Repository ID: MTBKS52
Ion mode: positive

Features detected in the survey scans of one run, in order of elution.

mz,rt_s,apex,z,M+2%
734.722,1049,2.7e1,-,-
469.946,1049,1.5e1,-,-
747.718,1049,1.5e1,-,-
129.992,1050,2.0e1,-,-
658.622,1050,3.5e1,-,-
729.687,1050,1.6e1,-,-
663.466,1050,1.3e1,-,-
587.524,1051,2.7e1,-,-
668.636,1051,2.6e1,-,-
573.514,1051,2.4e1,-,-
103.959,1051,2.4e1,-,-
559.493,1051,2.3e1,-,-
468.465,1051,1.2e1,-,-
660.634,1051,3.6e1,-,-
674.640,1051,3.4e1,-,-
715.715,1051,1.5e1,-,-
540.541,1052,3.2e1,-,-
656.592,1052,2.4e1,-,-
512.522,1052,2.0e1,-,-
124.092,1052,1.2e1,-,-
149.933,1052,9.1e0,-,-
522.496,1052,3.0e1,-,-
633.614,1052,2.9e1,-,-
704.697,1052,2.2e1,-,-
443.336,1052,1.6e1,-,-
707.743,1052,1.3e1,-,-
561.515,1053,3.1e1,-,-
577.535,1053,2.9e1,-,-
617.578,1053,2.9e1,-,-
574.535,1053,2.8e1,-,-
714.657,1053,2.2e1,-,-
628.581,1053,2.0e1,-,-
525.519,1053,1.7e1,-,-
557.484,1053,1.7e1,-,-
616.575,1053,3.3e1,-,-
532.490,1053,1.7e1,-,-
834.744,1053,1.2e1,-,-
493.442,1053,1.0e1,-,-
621.609,1054,3.5e1,-,-
615.556,1054,2.9e1,-,-
217.109,1054,2.5e1,-,-
548.510,1054,2.5e1,-,-
687.660,1054,2.3e1,-,-
572.523,1054,1.8e1,-,-
504.447,1054,9.3e0,-,-
619.591,1054,3.6e1,-,-
565.558,1054,2.8e1,-,-
601.547,1054,2.5e1,-,-
112.090,1054,2.2e1,-,-
542.564,1054,1.1e1,-,-
783.182,1055,3.4e1,-,-
581.578,1055,3.3e1,-,-
671.631,1055,2.2e1,-,-
559.488,1055,1.9e1,-,-
510.499,1055,1.7e1,-,-
215.132,1055,1.6e1,-,-
301.154,1055,1.0e1,-,-
746.724,1055,2.3e1,-,-
506.475,1055,1.7e1,-,-
599.522,1055,1.7e1,-,-
552.551,1056,3.7e1,-,-
538.534,1056,3.4e1,-,-
609.609,1056,3.3e1,-,-
653.579,1056,2.7e1,-,-
670.629,1056,2.5e1,-,-
326.881,1056,1.8e1,-,-
304.972,1056,1.2e1,-,-
767.733,1056,1.1e1,-,-
550.536,1056,3.2e1,-,-
469.925,1056,2.2e1,-,-
217.104,1056,2.1e1,-,-
938.750,1056,9.4e0,-,-
603.569,1057,3.0e1,-,-
145.988,1057,2.6e1,-,-
141.141,1057,2.0e1,-,-
157.085,1057,1.3e1,-,-
676.654,1057,3.3e1,-,-
469.934,1057,3.3e1,-,-
657.596,1057,2.6e1,-,-
766.745,1057,2.2e1,-,-
870.796,1057,2.0e1,-,-
182.190,1057,1.9e1,-,-
655.574,1057,1.6e1,-,-
527.541,1057,1.5e1,-,-
726.684,1057,1.5e1,-,-
675.665,1058,3.0e1,-,-
668.658,1058,2.6e1,-,-
129.991,1058,2.5e1,-,-
705.678,1058,1.8e1,-,-
729.706,1058,1.3e1,-,-
401.948,1058,2.9e1,-,-
537.920,1058,2.2e1,-,-
521.481,1058,2.2e1,-,-
730.697,1058,2.2e1,-,-
570.589,1058,2.1e1,-,-
838.821,1058,1.8e1,-,-
546.492,1058,1.8e1,-,-
841.814,1058,1.3e1,-,-
702.864,1059,3.5e1,-,-
720.701,1059,3.1e1,-,-
540.553,1059,2.9e1,-,-
565.520,1059,2.1e1,-,-
591.562,1059,3.6e1,-,-
666.827,1059,2.4e1,-,-
510.498,1059,2.4e1,-,-
744.643,1059,1.5e1,-,-
491.441,1059,1.2e1,-,-
617.586,1060,3.6e1,-,-
273.167,1060,3.5e1,-,-
551.543,1060,3.1e1,-,-
579.567,1060,2.5e1,-,-
605.898,1060,2.3e1,-,-
537.510,1060,2.2e1,-,-
462.857,1060,1.8e1,-,-
589.538,1060,2.6e1,-,-
643.580,1060,2.4e1,-,-
785.757,1060,1.1e1,-,-
631.598,1061,3.5e1,-,-
655.593,1061,2.7e1,-,-
571.515,1061,2.1e1,-,-
506.482,1061,1.2e1,-,-
493.438,1061,1.0e1,-,-
587.519,1061,3.6e1,-,-
684.630,1062,3.5e1,-,-
672.619,1062,3.1e1,-,-
567.559,1062,3.0e1,-,-
601.535,1062,2.9e1,-,-
496.497,1062,1.6e1,-,-
768.701,1062,1.3e1,-,-
582.584,1062,3.6e1,-,-
589.529,1062,3.5e1,-,-
641.578,1062,2.7e1,-,-
573.526,1062,2.3e1,-,-
563.533,1063,3.4e1,-,-
619.597,1063,2.9e1,-,-
545.477,1063,1.6e1,-,-
495.453,1063,1.1e1,-,-
692.698,1063,3.3e1,-,-
401.940,1063,1.6e1,-,-
798.712,1063,1.0e1,-,-
301.148,1063,8.1e0,-,-
658.618,1064,3.7e1,-,-
536.509,1064,2.9e1,-,-
102.130,1064,2.6e1,-,-
586.542,1064,2.3e1,-,-
547.500,1064,2.2e1,-,-
512.516,1064,2.2e1,-,-
507.455,1064,1.7e1,-,-
505.445,1064,1.5e1,-,-
503.433,1064,1.3e1,-,-
501.877,1064,9.1e0,-,-
577.553,1064,3.6e1,-,-
614.562,1064,3.5e1,-,-
669.616,1064,3.4e1,-,-
657.601,1065,3.5e1,-,-
588.540,1065,3.5e1,-,-
551.525,1065,3.2e1,-,-
589.555,1065,2.8e1,-,-
808.711,1065,7.1e0,-,-
538.547,1065,2.9e1,-,-
585.521,1065,2.5e1,-,-
839.724,1065,1.8e1,-,-
557.479,1065,1.5e1,-,-
595.591,1066,3.4e1,-,-
631.584,1066,3.0e1,-,-
523.492,1066,2.5e1,-,-
691.687,1066,2.2e1,-,-
365.891,1066,8.1e0,-,-
391.284,1067,8.1e0,-,-
675.639,1068,3.5e1,-,-
698.647,1068,2.5e1,-,-
459.825,1069,3.7e1,-,-
139.929,1070,3.7e1,-,-
121.963,1070,3.6e1,-,-
178.995,1070,2.9e1,-,-
187.972,1070,2.2e1,-,-
130.006,1071,1.9e1,-,-
126.966,1071,3.2e1,-,-
446.721,1072,3.3e1,-,-
212.886,1072,1.4e1,-,-
139.466,1072,1.7e1,-,-
534.644,1073,1.5e1,-,-
526.669,1073,1.5e1,-,-
463.704,1074,8.1e0,-,-
133.931,1074,3.2e1,-,-
158.000,1074,2.3e1,-,-
434.715,1075,3.1e1,-,-
176.970,1075,2.3e1,-,-
163.994,1075,1.7e1,-,-
112.517,1075,1.0e1,-,-
105.967,1075,8.1e0,-,-
291.856,1076,1.8e1,-,-
108.961,1076,1.3e1,-,-
330.806,1076,1.2e1,-,-
412.786,1076,9.5e0,-,-
300.906,1076,2.8e1,-,-
180.990,1077,1.8e1,-,-
467.819,1077,1.1e1,-,-
148.478,1077,1.1e1,-,-
104.511,1077,4.5e0,-,-
